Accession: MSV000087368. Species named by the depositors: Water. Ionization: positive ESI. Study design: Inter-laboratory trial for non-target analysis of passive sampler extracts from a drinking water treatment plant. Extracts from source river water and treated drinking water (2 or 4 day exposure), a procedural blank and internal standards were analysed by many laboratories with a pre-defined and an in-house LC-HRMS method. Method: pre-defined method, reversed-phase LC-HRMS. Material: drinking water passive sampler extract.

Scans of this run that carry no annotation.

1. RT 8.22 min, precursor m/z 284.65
MZ	Relative intensity
98.0595	0.77
105.0656	0.76
119.0804	0.76
119.0835	0.77
131.0829	0.77
143.0816	0.73
145.0986	0.85
154.1190	1.00
154.1225	0.83
171.1161	0.76
173.0940	0.74
180.1345	0.77
180.1383	0.83
197.1297	0.97

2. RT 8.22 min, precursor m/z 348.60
MZ	Relative intensity
105.0685	0.75
107.0825	0.69
119.0819	0.83
135.0763	0.87
145.0969	0.72
149.0962	0.66
157.0995	0.94
161.0940	0.71
173.0959	0.73
333.1606	0.92
335.1468	0.71
335.1776	0.71
345.1611	0.67
345.1689	1.00

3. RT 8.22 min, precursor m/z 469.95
MZ	Relative intensity
439.1744	0.76
441.1830	0.73
443.1667	0.96
445.1697	0.89
445.1845	0.89
445.1904	0.80
445.2200	0.80
447.1949	0.79
457.1771	0.77
457.2101	0.74
459.1934	1.00
459.1994	0.81
461.1870	0.70
467.1906	0.75

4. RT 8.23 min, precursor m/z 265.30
MZ	Relative intensity
105.0657	0.89
105.0686	0.82
107.0811	0.75
107.0840	0.62
119.0835	0.74
131.0829	0.69
143.0817	0.73
143.0850	0.62
145.0987	0.84
157.0996	1.00
159.0764	0.65
159.1136	0.65
169.1004	0.67
171.1126	0.88

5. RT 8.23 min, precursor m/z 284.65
MZ	Relative intensity
105.0686	0.69
119.0820	0.85
119.0851	0.91
124.0736	0.81
133.0981	0.95
135.0780	0.70
143.0834	0.84
145.0987	0.64
154.1192	0.92
157.0978	0.70
159.0782	0.82
171.1144	1.00
180.1346	0.79
180.1403	0.82

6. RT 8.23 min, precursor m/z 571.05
MZ	Relative intensity
515.2114	0.97
515.2241	0.72
516.2889	0.88
516.3049	0.77
517.1888	0.68
517.2367	0.72
521.2833	1.00
525.2427	0.63
527.1974	0.68
529.2009	0.75
541.2366	0.97
543.2176	0.84
545.2283	0.73
555.2288	0.69

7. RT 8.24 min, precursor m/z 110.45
MZ	Relative intensity
51.0210	0.07
55.0534	0.12
58.0641	1.00
59.0708	0.26
62.9274	0.22
64.9264	0.05
65.0361	0.12
67.0531	0.07
77.0370	0.14
79.0522	0.09
91.0512	0.10
91.0552	0.08
93.0418	0.05
105.0686	0.05

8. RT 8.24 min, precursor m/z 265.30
MZ	Relative intensity
105.0686	0.90
107.0840	0.60
119.0835	0.86
129.0688	0.61
131.0845	0.70
143.0800	0.58
143.0850	0.83
145.0970	0.75
157.1013	1.00
159.0800	0.65
159.1154	0.60
171.1163	0.62
173.0923	0.57
217.1192	0.56

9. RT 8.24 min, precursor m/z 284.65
MZ	Relative intensity
105.0671	0.65
107.0826	0.54
119.0835	1.00
131.0845	0.62
145.1004	0.64
147.0771	0.58
154.1174	0.57
154.1209	0.56
157.0961	0.57
157.0996	0.66
159.1136	0.68
180.1365	0.90
180.1403	0.59
199.1097	0.54

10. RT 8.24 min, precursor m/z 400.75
MZ	Relative intensity
373.1542	0.48
373.1651	0.51
373.1976	0.48
375.1691	0.51
375.1826	0.67
385.1538	0.51
387.1731	0.53
389.1451	0.53
389.1562	0.49
389.1728	0.65
389.1894	0.68
390.3562	1.00
391.1804	0.46
399.1783	0.57

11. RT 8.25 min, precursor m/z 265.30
MZ	Relative intensity
105.0685	0.84
119.0835	0.81
119.0865	0.77
131.0813	0.65
131.0845	0.77
142.0775	0.72
143.0816	1.00
143.0849	0.71
145.0986	0.72
145.1020	0.65
157.0995	0.91
159.1153	0.86
171.1125	0.95
173.0904	0.66

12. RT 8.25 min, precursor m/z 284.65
MZ	Relative intensity
105.0670	0.83
119.0819	1.00
119.0865	0.70
131.0845	0.85
133.0964	0.76
143.0833	0.85
145.0969	0.76
145.1037	0.71
154.1208	0.82
157.0995	0.79
159.0799	0.70
161.0940	0.81
173.0941	0.71
180.1364	0.73

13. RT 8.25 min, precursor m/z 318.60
MZ	Relative intensity
93.0674	0.33
119.0835	0.47
123.0795	0.38
133.0980	0.42
145.0969	0.39
145.1003	0.34
154.1190	1.00
169.0966	0.46
173.0922	0.34
180.1345	0.36
213.1268	0.34
313.1736	0.35
315.1566	0.38
315.1741	0.49

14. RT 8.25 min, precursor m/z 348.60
MZ	Relative intensity
119.0835	0.93
133.0996	0.89
135.0779	0.76
145.0986	0.82
149.0928	0.73
157.0977	0.82
175.1112	1.00
241.1179	0.73
253.1197	0.74
331.1548	0.82
333.1709	0.74
343.1922	0.98
345.1663	0.82
345.1715	0.77

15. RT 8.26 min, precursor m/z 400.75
MZ	Relative intensity
373.1540	0.61
375.1824	0.60
377.1646	0.38
377.1863	0.42
383.1505	0.42
385.1591	0.53
387.1397	0.41
387.1701	0.81
389.1559	0.51
389.1808	0.58
390.3531	1.00
391.1690	0.52
391.1857	0.51
399.1696	0.49

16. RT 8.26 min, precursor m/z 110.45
MZ	Relative intensity
51.0210	0.11
51.0240	0.06
55.0544	0.10
58.0641	1.00
59.0718	0.33
62.9274	0.36
64.9263	0.10
65.0372	0.15
67.0530	0.10
77.0369	0.20
79.0534	0.14
91.0538	0.15
93.0431	0.07
105.0685	0.06

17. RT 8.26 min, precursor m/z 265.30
MZ	Relative intensity
105.0685	0.66
107.0854	0.62
119.0835	1.00
129.0672	0.81
131.0829	0.61
143.0833	0.76
143.0866	0.60
145.0969	0.74
145.1020	0.72
157.0977	0.89
159.1117	0.60
169.0985	0.69
173.0941	0.87
214.2143	0.62

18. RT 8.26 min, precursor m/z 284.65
MZ	Relative intensity
119.0850	1.00
124.0736	0.56
131.0845	0.61
143.0849	0.52
145.1020	0.54
154.1208	0.71
157.0995	0.73
159.1135	0.50
169.0966	0.55
173.0941	0.55
180.1383	0.59
187.1117	0.52
199.1135	0.50
225.1263	0.51

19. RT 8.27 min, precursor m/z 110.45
MZ	Relative intensity
51.0220	0.09
53.0369	0.05
55.0534	0.12
58.0641	1.00
59.0718	0.30
62.9274	0.27
64.9252	0.06
65.0361	0.12
67.0530	0.08
77.0369	0.17
79.0521	0.10
91.0538	0.15
93.0444	0.07
105.0670	0.05

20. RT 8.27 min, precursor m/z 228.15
MZ	Relative intensity
91.0525	0.68
93.0674	0.47
93.0701	0.48
105.0685	1.00
107.0839	0.60
117.0684	0.61
119.0819	0.81
128.0612	0.55
129.0672	0.55
131.0812	0.50
131.0845	0.53
143.0816	0.50
145.0986	0.66
157.0977	0.57

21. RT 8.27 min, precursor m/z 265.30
MZ	Relative intensity
105.0670	0.91
105.0699	0.72
119.0835	0.88
131.0829	1.00
133.0996	0.72
143.0816	0.74
145.0986	0.78
145.1020	0.66
157.0977	0.83
169.0985	0.62
171.1125	0.65
171.1161	0.65
173.0922	0.66
262.2345	0.69

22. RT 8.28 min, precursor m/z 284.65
MZ	Relative intensity
105.0685	0.78
107.0839	0.62
119.0835	1.00
133.0980	0.74
143.0833	0.80
145.0969	0.86
145.1003	0.91
154.1208	0.64
157.0977	0.76
159.0781	0.59
171.1125	0.74
173.0922	0.71
180.1345	0.65
187.1098	0.61

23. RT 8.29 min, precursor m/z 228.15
MZ	Relative intensity
55.0524	0.85
79.0521	0.60
91.0525	0.93
93.0688	0.62
105.0670	1.00
105.0699	0.98
117.0684	0.56
119.0835	0.96
121.0987	0.54
129.0672	0.56
131.0829	0.67
133.0980	0.75
143.0849	0.57
145.0986	0.59

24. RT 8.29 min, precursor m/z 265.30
MZ	Relative intensity
105.0685	1.00
119.0804	0.65
119.0835	0.62
131.0829	0.73
133.0996	0.67
143.0833	0.70
157.0977	0.95
159.0799	0.62
159.1153	0.66
171.1161	0.77
185.0951	0.63
214.2143	0.68
262.2367	0.65
262.2413	0.63

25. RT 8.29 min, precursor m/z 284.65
MZ	Relative intensity
105.0656	0.57
105.0714	0.63
119.0819	1.00
131.0861	0.61
133.0996	0.69
135.0795	0.54
145.0969	0.51
145.1003	0.90
157.1012	0.71
159.1171	0.62
161.0940	0.71
169.0985	0.55
173.0922	0.54
180.1364	0.51

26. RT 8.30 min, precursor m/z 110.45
MZ	Relative intensity
51.0210	0.09
55.0523	0.12
58.0641	1.00
59.0718	0.26
62.9285	0.28
64.9263	0.06
65.0372	0.16
67.0507	0.07
67.0530	0.07
77.0369	0.23
79.0534	0.12
91.0511	0.13
91.0538	0.15
93.0430	0.06

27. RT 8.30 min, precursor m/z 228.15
MZ	Relative intensity
55.0534	0.90
79.0521	0.54
81.0693	0.58
91.0538	0.67
93.0674	0.66
95.0839	0.51
105.0699	1.00
107.0839	0.66
119.0850	0.86
128.0596	0.55
129.0671	0.59
131.0844	0.74
143.0832	0.47
145.0986	0.60

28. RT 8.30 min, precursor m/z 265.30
MZ	Relative intensity
93.0661	0.59
105.0685	0.87
107.0825	0.65
119.0834	1.00
129.0687	0.70
131.0828	0.72
143.0832	0.96
145.0969	0.78
155.0825	0.68
157.0994	0.87
159.1170	0.80
169.1021	0.65
173.0921	0.59
187.1097	0.60

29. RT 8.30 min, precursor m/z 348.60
MZ	Relative intensity
107.0839	0.71
119.0850	0.74
135.0795	0.90
145.0986	0.70
145.1020	0.68
145.1037	0.68
199.1115	0.72
213.1288	0.79
239.1469	0.77
331.1496	0.94
333.1733	0.87
343.1505	0.73
345.1688	1.00
345.1740	0.91

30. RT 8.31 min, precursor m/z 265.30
MZ	Relative intensity
105.0685	0.78
119.0834	0.91
129.0687	0.75
131.0844	0.93
143.0816	0.78
143.0849	0.71
145.0986	0.80
155.0825	0.74
157.0959	0.70
157.0994	1.00
159.1135	0.68
171.1124	0.70
171.1161	0.66
173.0940	0.74

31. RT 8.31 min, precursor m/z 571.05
MZ	Relative intensity
179.1185	0.33
231.1479	0.28
485.3167	0.75
515.1918	0.27
521.2892	1.00
522.2929	0.29
523.2815	0.41
527.2195	0.28
529.2231	0.30
531.2175	0.26
541.2296	0.26
543.2694	0.30
545.2704	0.28
559.2579	0.30

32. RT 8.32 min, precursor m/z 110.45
MZ	Relative intensity
51.0220	0.08
55.0534	0.12
58.0641	1.00
59.0718	0.30
62.9274	0.27
64.9263	0.05
65.0372	0.10
65.0406	0.07
67.0542	0.09
77.0369	0.19
79.0521	0.07
91.0511	0.12
91.0538	0.12
103.9548	0.05

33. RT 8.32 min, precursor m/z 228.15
MZ	Relative intensity
55.0523	1.00
79.0521	0.70
81.0693	0.81
91.0524	0.81
93.0674	0.65
93.0701	0.62
95.0839	0.68
105.0670	0.98
107.0839	0.71
119.0819	0.68
119.0850	0.73
131.0844	0.66
145.1003	0.69
180.1740	0.67

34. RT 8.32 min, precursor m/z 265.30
MZ	Relative intensity
105.0656	0.81
105.0699	0.77
119.0850	0.93
131.0828	0.78
133.0996	0.64
143.0832	0.95
145.0986	0.88
157.0994	1.00
159.1152	0.77
171.1124	0.67
171.1161	0.74
173.0940	0.67
173.0977	0.64
181.1023	0.64

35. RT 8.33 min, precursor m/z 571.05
MZ	Relative intensity
179.1147	0.39
485.3044	0.40
485.3136	0.51
515.2268	0.37
517.2043	0.35
521.2860	1.00
521.3052	0.46
522.2929	0.33
523.2815	0.36
523.2911	0.37
525.2068	0.39
543.2531	0.35
545.2442	0.34
555.2580	0.36

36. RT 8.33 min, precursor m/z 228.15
MZ	Relative intensity
55.0523	0.86
79.0521	0.53
81.0681	0.60
91.0524	0.73
93.0688	0.65
105.0685	1.00
107.0839	0.80
119.0834	0.74
129.0687	0.52
131.0828	0.70
133.0996	0.55
143.0815	0.55
145.0986	0.60
155.0842	0.50

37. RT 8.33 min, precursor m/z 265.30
MZ	Relative intensity
105.0670	0.85
105.0699	1.00
119.0834	0.87
129.0671	0.55
131.0828	0.70
133.0996	0.57
143.0832	0.79
145.0952	0.65
145.0986	0.80
157.0977	0.68
157.1012	0.69
159.0780	0.55
169.0984	0.59
171.1161	0.61

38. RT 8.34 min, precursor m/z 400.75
MZ	Relative intensity
190.0844	0.72
373.1566	0.72
373.1701	0.62
375.1823	0.81
377.1862	0.52
385.1562	0.61
387.1838	1.00
389.1475	0.71
389.1945	0.82
391.1717	0.60
391.1883	0.56
393.1621	0.52
399.1526	0.78
399.1750	0.76

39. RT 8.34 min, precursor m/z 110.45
MZ	Relative intensity
51.0220	0.14
55.0523	0.10
58.0641	1.00
59.0729	0.28
62.9285	0.28
64.9252	0.09
65.0372	0.15
67.0519	0.10
77.0369	0.23
79.0496	0.05
79.0521	0.09
91.0524	0.14
93.0430	0.07
105.0699	0.05

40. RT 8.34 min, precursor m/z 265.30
MZ	Relative intensity
88.0186	0.47
105.0699	0.86
119.0819	0.78
119.0850	1.00
131.0828	0.60
135.0811	0.48
143.0815	0.56
143.0849	0.74
145.0986	0.89
157.1012	0.69
159.1152	0.59
161.0940	0.57
171.1124	0.48
171.1161	0.61

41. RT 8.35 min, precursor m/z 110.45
MZ	Relative intensity
51.0220	0.06
55.0523	0.09
58.0641	1.00
59.0718	0.27
62.9274	0.28
64.9252	0.06
65.0372	0.12
67.0519	0.08
77.0357	0.14
79.0521	0.09
79.0558	0.05
91.0524	0.11
93.0430	0.07
105.0670	0.05

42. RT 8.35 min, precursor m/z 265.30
MZ	Relative intensity
105.0684	0.61
107.0839	0.54
119.0819	0.83
119.0865	0.64
131.0828	0.80
133.0979	0.57
143.0815	0.52
143.0849	0.48
145.0969	0.58
145.1003	0.63
155.0842	0.56
156.0911	0.55
157.0994	1.00
171.1161	0.58

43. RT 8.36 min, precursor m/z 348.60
MZ	Relative intensity
119.0850	0.83
135.0778	0.84
145.1003	0.98
147.0787	0.80
149.0927	0.78
157.1012	0.82
171.1124	0.78
173.0921	0.81
187.1097	0.87
237.1236	0.82
331.1623	0.80
343.1478	0.78
345.1609	0.95
345.1740	1.00

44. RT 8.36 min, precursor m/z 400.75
MZ	Relative intensity
190.0843	1.00
190.1540	0.45
373.1620	0.70
375.1387	0.53
375.1795	0.62
377.1698	0.46
383.1861	0.45
385.1644	0.55
387.1754	0.72
389.1613	0.71
389.1890	0.67
391.1716	0.67
399.1806	0.58

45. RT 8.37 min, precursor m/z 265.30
MZ	Relative intensity
105.0670	1.00
107.0839	0.80
119.0835	0.96
119.0865	0.72
143.0849	0.92
145.1003	0.94
147.0787	0.75
157.0995	0.94
159.1135	0.68
171.1161	0.73
173.0959	0.73
207.9773	0.93
209.9722	0.82
209.9783	0.95

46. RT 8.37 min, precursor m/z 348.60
MZ	Relative intensity
119.0850	0.66
159.1135	0.56
173.0959	0.64
173.0996	0.58
203.1049	0.59
313.1462	0.66
329.1651	0.59
329.1702	0.56
333.1657	0.77
333.1734	0.62
343.1531	0.59
343.1843	0.72
345.1636	0.56
345.1688	1.00

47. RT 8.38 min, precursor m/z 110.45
MZ	Relative intensity
51.0210	0.08
51.0230	0.08
55.0523	0.09
58.0641	1.00
59.0718	0.29
62.9285	0.25
64.9263	0.07
65.0372	0.14
67.0519	0.09
77.0369	0.19
79.0509	0.08
79.0534	0.11
91.0538	0.18
105.0685	0.07

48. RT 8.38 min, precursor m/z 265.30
MZ	Relative intensity
105.0670	0.48
107.0839	0.36
119.0865	0.52
129.0687	0.39
131.0844	0.45
143.0832	0.44
145.0969	0.46
147.0804	0.39
157.0995	0.61
169.0984	0.39
171.1143	0.55
207.9692	0.38
207.9773	1.00
209.9762	0.88

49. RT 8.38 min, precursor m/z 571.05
MZ	Relative intensity
513.2086	0.95
515.2141	0.82
515.2300	0.74
517.2012	0.66
523.2141	0.73
527.1970	0.64
527.2195	0.82
529.2393	0.93
541.2329	1.00
543.2368	0.92
545.1984	0.66
545.2312	0.78
557.2380	0.64
569.2148	0.65

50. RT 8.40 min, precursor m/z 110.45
MZ	Relative intensity
51.0209	0.11
55.0523	0.10
58.0640	1.00
59.0718	0.31
62.9284	0.26
64.9251	0.07
65.0360	0.15
67.0530	0.07
77.0356	0.19
77.0381	0.20
79.0508	0.08
91.0524	0.19
93.0430	0.06
105.0655	0.05

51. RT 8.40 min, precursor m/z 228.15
MZ	Relative intensity
91.0524	0.07
93.0687	0.06
105.0684	0.08
119.0834	0.06
131.0843	0.05
143.0831	0.05
145.1002	0.05
201.1349	0.10
202.1436	0.12
203.1488	0.06
204.1584	1.00
205.1606	0.12
207.9772	0.07
209.9761	0.09

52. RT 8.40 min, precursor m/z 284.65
MZ	Relative intensity
105.0641	0.76
105.0669	0.60
119.0834	0.95
131.0843	0.54
133.0995	1.00
135.0761	0.56
135.0810	0.56
145.0985	0.63
145.1019	0.63
157.0940	0.55
157.0976	0.66
159.1151	0.70
171.1141	0.61
173.0957	0.79

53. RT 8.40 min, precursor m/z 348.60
MZ	Relative intensity
119.0818	0.66
119.0849	0.81
123.0778	0.64
135.0778	0.72
145.0985	0.89
157.0993	0.67
159.1151	0.66
171.1141	1.00
335.1824	0.58
343.1451	0.58
343.1502	0.84
343.1581	0.57
345.1633	0.85
345.1764	0.61

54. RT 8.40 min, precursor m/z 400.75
MZ	Relative intensity
373.1617	0.39
373.1997	0.37
375.1494	0.36
375.1766	0.47
385.1614	0.37
387.1752	0.60
389.1610	0.39
389.1943	0.49
390.3611	1.00
391.1769	0.46
391.2075	0.42
399.1664	0.40

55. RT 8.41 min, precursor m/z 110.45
MZ	Relative intensity
51.0200	0.05
51.0220	0.07
55.0523	0.10
58.0641	1.00
59.0718	0.26
62.9274	0.24
64.9263	0.05
65.0383	0.11
67.0530	0.07
77.0369	0.16
79.0521	0.08
91.0538	0.14
103.9534	0.05
105.0685	0.06

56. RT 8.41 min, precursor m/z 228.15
MZ	Relative intensity
201.1351	0.10
202.1438	0.11
203.1489	0.06
204.1586	1.00
205.1628	0.10

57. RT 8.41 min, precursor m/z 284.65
MZ	Relative intensity
105.0656	0.59
105.0699	0.56
119.0835	1.00
123.0779	0.54
143.0832	0.83
145.0969	0.72
145.1020	0.74
157.0995	0.69
159.1135	0.54
161.0940	0.75
171.1143	0.54
173.0940	0.59
185.0932	0.56
199.1095	0.53

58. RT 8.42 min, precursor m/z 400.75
MZ	Relative intensity
373.1702	0.30
373.1865	0.23
375.1388	0.21
375.1715	0.30
377.1563	0.26
377.1917	0.22
383.1532	0.28
385.1700	0.27
387.1838	0.32
389.1669	0.28
389.1891	0.27
390.3614	1.00
391.1745	0.22
399.1807	0.21

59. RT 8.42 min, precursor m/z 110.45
MZ	Relative intensity
51.0220	0.06
55.0534	0.09
58.0641	1.00
59.0718	0.26
59.0750	0.13
62.9274	0.24
64.9252	0.07
65.0372	0.11
67.0530	0.10
77.0369	0.22
79.0534	0.10
79.0559	0.06
91.0525	0.19
105.0670	0.06

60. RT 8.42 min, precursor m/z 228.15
MZ	Relative intensity
201.1371	0.14
202.1438	0.17
203.1509	0.09
204.1586	1.00
205.1628	0.09

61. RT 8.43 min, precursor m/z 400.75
MZ	Relative intensity
179.1185	0.33
289.1886	0.28
373.1566	0.29
373.1648	0.36
373.1973	0.27
375.1796	0.30
387.1452	0.27
387.1645	0.28
387.1728	0.38
387.1811	0.32
387.1866	0.30
390.3614	1.00
390.3669	0.55
399.1751	0.31

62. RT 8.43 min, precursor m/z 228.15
MZ	Relative intensity
201.1370	0.20
202.1436	0.22
203.1508	0.14
204.1585	1.00
205.1626	0.06

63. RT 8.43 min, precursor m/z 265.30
MZ	Relative intensity
105.0684	0.88
107.0824	0.80
119.0834	0.83
131.0795	0.67
131.0827	0.72
143.0815	0.96
143.0848	0.89
145.1019	0.84
157.0993	0.80
169.0983	0.70
171.1160	0.75
207.9772	0.83
209.9781	1.00
213.1245	0.72

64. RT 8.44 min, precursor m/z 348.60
MZ	Relative intensity
119.0834	0.60
145.1019	0.59
157.0993	0.56
187.1077	0.65
199.1074	0.62
329.1700	0.60
331.1519	1.00
333.1603	0.55
333.1654	0.58
341.1353	0.68
343.1503	0.57
343.1555	0.57
345.1660	0.81
345.1712	0.65

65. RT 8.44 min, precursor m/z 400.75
MZ	Relative intensity
179.1146	0.41
289.1931	0.48
372.3460	0.32
373.1537	0.35
374.2446	0.37
375.1766	0.38
379.1762	0.32
385.1587	0.39
387.1504	0.33
387.1780	0.65
389.1528	0.39
389.1916	0.53
390.3556	1.00
391.1659	0.45

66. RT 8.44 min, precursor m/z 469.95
MZ	Relative intensity
443.1664	0.80
443.2048	0.94
443.2225	0.73
445.1752	0.81
445.1841	0.83
445.1960	0.86
445.2137	0.70
447.1975	0.74
457.2068	0.72
457.2158	0.70
457.2218	0.83
459.2021	1.00
461.2198	0.72
467.2023	0.70

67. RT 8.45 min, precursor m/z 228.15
MZ	Relative intensity
201.1370	0.20
202.1436	0.23
203.1508	0.16
204.1605	1.00
205.1626	0.05

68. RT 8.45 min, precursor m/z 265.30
MZ	Relative intensity
105.0684	0.73
119.0849	0.77
129.0670	0.56
131.0827	0.89
133.0995	0.69
143.0848	0.79
145.1002	0.68
147.0786	0.60
155.0842	0.61
157.0993	0.78
169.0965	0.56
171.1142	0.67
173.0957	0.61
257.1668	1.00

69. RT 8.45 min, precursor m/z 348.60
MZ	Relative intensity
107.0824	0.88
109.0613	0.67
119.0849	0.70
123.0794	0.67
159.0780	0.69
161.0939	0.82
173.0921	0.69
187.1115	0.67
333.1603	0.93
333.1654	0.72
333.1706	1.00
343.1555	0.68
345.1660	0.86
345.1712	0.82

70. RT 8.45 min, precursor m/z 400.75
MZ	Relative intensity
179.1165	0.50
205.1284	0.50
289.1908	0.45
373.1645	0.62
374.2419	0.51
375.1794	0.50
387.1642	0.54
387.1753	0.60
389.1473	0.61
389.1777	0.50
389.1943	0.51
390.3639	1.00
391.1770	0.51
399.1636	0.50

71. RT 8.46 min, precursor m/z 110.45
MZ	Relative intensity
51.0220	0.08
55.0524	0.09
58.0641	1.00
59.0718	0.28
62.9274	0.30
64.9252	0.08
65.0372	0.10
67.0542	0.08
77.0369	0.17
79.0534	0.08
91.0525	0.11
93.0431	0.05
103.9548	0.04
105.0671	0.06

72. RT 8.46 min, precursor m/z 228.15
MZ	Relative intensity
201.1371	0.18
202.1438	0.18
203.1510	0.15
204.1607	1.00
205.1628	0.07

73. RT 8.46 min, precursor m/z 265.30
MZ	Relative intensity
55.0534	0.66
81.0681	0.63
105.0699	0.83
119.0835	1.00
131.0845	0.67
143.0799	0.74
143.0833	0.82
145.1020	0.77
157.0995	0.78
169.1021	0.60
171.1143	0.80
173.0904	0.58
173.0941	0.59
257.1671	0.80

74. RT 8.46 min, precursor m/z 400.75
MZ	Relative intensity
179.1148	0.61
205.1326	0.86
373.1594	0.70
373.1920	0.76
374.2395	0.62
375.1689	0.71
375.1852	0.74
377.1918	0.69
385.1756	0.67
387.1674	1.00
389.1587	0.68
389.1947	0.80
390.3587	0.76
391.1690	0.64

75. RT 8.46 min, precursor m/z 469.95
MZ	Relative intensity
441.1890	1.00
443.1963	0.82
445.1845	0.94
445.2230	0.80
447.2009	0.77
453.1908	0.71
455.1923	0.76
455.2073	1.00
457.1772	0.78
459.1935	0.88
460.2439	0.69
461.1931	0.89

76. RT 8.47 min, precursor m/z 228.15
MZ	Relative intensity
201.1351	0.10
202.1418	0.11
203.1510	0.08
204.1587	1.00
205.1608	0.09

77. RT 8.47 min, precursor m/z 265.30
MZ	Relative intensity
105.0656	0.85
105.0699	0.62
119.0819	0.92
119.0865	0.65
131.0845	0.69
143.0816	0.71
143.0850	0.85
145.0986	1.00
155.0826	0.65
157.1013	0.83
161.0941	0.73
187.1117	0.65
257.1603	0.83
257.1716	0.65

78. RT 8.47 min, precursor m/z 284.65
MZ	Relative intensity
105.0671	1.00
119.0804	0.64
119.0835	0.75
119.0865	0.71
133.0980	0.60
133.1012	0.56
143.0850	0.78
145.1003	0.89
157.0977	0.79
157.1013	0.58
161.0941	0.64
169.0967	0.67
173.0978	0.65
175.1093	0.58

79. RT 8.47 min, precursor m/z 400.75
MZ	Relative intensity
179.1185	0.50
205.1326	0.71
373.1676	0.82
373.1947	0.55
375.1770	0.81
385.1618	0.66
387.1508	0.55
387.1757	1.00
389.1559	0.72
389.1836	0.77
389.2003	0.64
391.1774	0.64
391.2051	0.52
393.1734	0.57

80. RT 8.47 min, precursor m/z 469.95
MZ	Relative intensity
441.1860	0.88
443.2082	0.88
445.1727	0.82
445.1934	0.99
447.2069	0.81
457.1772	0.88
457.1892	0.77
457.2042	0.79
459.1844	0.92
459.1904	0.78
459.2025	1.00
459.2115	0.81
461.2021	0.91
465.1781	0.78

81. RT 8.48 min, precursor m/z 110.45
MZ	Relative intensity
51.0220	0.07
55.0513	0.08
55.0534	0.08
58.0641	1.00
59.0718	0.29
62.9274	0.26
64.9263	0.07
65.0361	0.10
65.0395	0.07
67.0530	0.10
77.0369	0.17
79.0534	0.08
91.0525	0.17
93.0417	0.07

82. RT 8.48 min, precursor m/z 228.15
MZ	Relative intensity
201.1352	0.09
202.1418	0.10
203.1510	0.09
204.1587	1.00
205.1628	0.10

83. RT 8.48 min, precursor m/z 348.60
MZ	Relative intensity
58.0641	1.00
107.0840	0.74
119.0820	0.76
123.0779	0.72
125.0575	0.78
131.0829	0.67
135.0763	0.67
157.0995	0.78
187.1098	0.74
333.1632	0.86
333.1709	0.75
335.1494	0.83
343.1558	0.68
345.1637	0.90

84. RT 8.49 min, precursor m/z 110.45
MZ	Relative intensity
51.0220	0.08
55.0513	0.09
58.0641	1.00
59.0718	0.29
62.9274	0.26
64.9252	0.06
65.0372	0.11
65.0395	0.06
67.0508	0.05
67.0530	0.08
67.0554	0.06
77.0369	0.18
79.0546	0.07
91.0525	0.12

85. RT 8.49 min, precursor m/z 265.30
MZ	Relative intensity
55.0534	0.52
93.0092	0.81
105.0671	0.65
119.0835	0.67
119.0865	0.51
131.0845	0.54
143.0833	0.64
145.0986	0.52
157.0995	0.54
171.1143	0.51
175.0871	0.72
187.1117	0.52
257.1581	0.71
257.1648	1.00

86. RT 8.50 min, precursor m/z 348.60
MZ	Relative intensity
58.0652	1.00
105.0671	0.56
109.0643	0.43
135.0763	0.43
149.0945	0.44
175.0741	0.48
331.1573	0.55
331.1880	0.49
333.1709	0.43
343.1454	0.45
343.1506	0.63
343.1584	0.45
345.1559	0.44
345.1637	0.56

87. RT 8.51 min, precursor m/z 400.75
MZ	Relative intensity
373.1621	0.70
373.2028	0.60
375.1661	0.86
375.1770	0.90
375.1933	0.63
385.1646	0.73
387.1646	0.97
387.1839	1.00
389.1559	0.78
389.1836	0.79
389.1947	0.87
391.1662	0.66
397.1695	0.66
399.1836	0.73

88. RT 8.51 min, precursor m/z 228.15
MZ	Relative intensity
91.0538	0.85
105.0670	0.89
105.0699	0.88
107.0825	0.50
117.0684	0.55
119.0819	0.65
119.0865	0.60
128.0596	0.48
129.0672	0.50
143.0816	0.49
143.0849	0.55
145.0986	0.61
194.0963	0.97
204.1586	1.00

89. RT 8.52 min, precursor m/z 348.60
MZ	Relative intensity
58.0641	1.00
119.0819	0.41
123.1153	0.42
123.1184	0.36
135.0763	0.33
145.0986	0.33
159.0781	0.40
173.0959	0.38
329.1779	0.34
331.1548	0.42
335.1571	0.33
343.1454	0.33
343.1532	0.49
345.1689	0.45

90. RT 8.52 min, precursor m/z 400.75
MZ	Relative intensity
179.1110	0.53
205.1346	0.69
373.1648	0.67
375.1471	0.61
375.1770	1.00
377.1945	0.62
379.1546	0.52
385.1563	0.75
387.1784	0.84
389.1614	0.71
389.1808	0.66
391.1607	0.50
399.1387	0.56
399.1808	0.53

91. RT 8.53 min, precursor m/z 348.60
MZ	Relative intensity
58.0630	1.00
81.0693	0.50
119.0834	0.53
123.1137	0.52
157.0994	0.50
157.1029	0.44
171.1142	0.51
173.0940	0.47
211.1087	0.45
331.1521	0.48
331.1853	0.49
333.1707	0.46
343.1530	0.46
345.1635	0.57
